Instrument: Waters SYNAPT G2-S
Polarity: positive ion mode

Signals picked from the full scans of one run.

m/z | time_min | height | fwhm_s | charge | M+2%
178.904 | 0.53 | 7.7e1 | 7 | - | -
256.844 | 0.54 | 1.8e2 | 15 | - | -
209.972 | 0.54 | 1.6e2 | 21 | - | -
272.868 | 0.54 | 1.5e2 | 6 | - | -
197.890 | 0.54 | 1.4e2 | 16 | - | -
790.311 | 0.54 | 9.5e1 | 12 | - | -
253.849 | 0.54 | 7.6e1 | 9 | - | -
176.978 | 0.56 | 1.7e2 | 20 | - | -
196.901 | 0.56 | 1.3e2 | 12 | - | -
309.923 | 0.56 | 1.2e2 | 20 | - | -
183.924 | 0.56 | 1.1e2 | 10 | - | -
114.962 | 0.57 | 3.3e2 | 17 | - | -
134.937 | 0.57 | 1.7e2 | 16 | - | -
181.917 | 0.57 | 1.2e2 | 6 | - | -
114.978 | 0.57 | 1.2e2 | 16 | - | -
320.777 | 0.57 | 7.6e1 | 7 | - | -
218.920 | 0.59 | 3.9e2 | 4 | - | -
247.885 | 0.59 | 1.9e2 | 9 | - | -
87.941 | 0.59 | 1.6e2 | 7 | - | -
130.003 | 0.60 | 1.8e2 | 15 | - | -
295.821 | 0.60 | 1.6e2 | 18 | - | -
168.948 | 0.60 | 1.6e2 | 14 | - | -
189.928 | 0.60 | 1.3e2 | 10 | - | -
293.828 | 0.60 | 1.1e2 | 5 | - | -
131.963 | 0.60 | 1.1e2 | 4 | - | -
95.970 | 0.61 | 3.4e2 | 12 | - | -
194.109 | 0.61 | 3.2e2 | 12 | - | -
192.933 | 0.61 | 1.8e2 | 16 | - | -
177.948 | 0.61 | 1.4e2 | 7 | - | -
248.855 | 0.63 | 2.5e2 | 32 | - | -
275.876 | 0.63 | 2.1e2 | 10 | - | -
303.869 | 0.63 | 2.1e2 | 14 | - | -
96.968 | 0.63 | 1.5e2 | 26 | - | -
200.848 | 0.63 | 1.5e2 | 9 | - | -
429.220 | 0.63 | 1.4e2 | 13 | - | -
208.934 | 0.67 | 4.7e2 | 23 | - | -
301.061 | 0.67 | 1.6e2 | 8 | - | -
109.965 | 0.67 | 1.5e2 | 10 | - | -
161.008 | 0.67 | 1.3e2 | 13 | - | -
625.109 | 0.67 | 9.6e1 | 6 | - | -
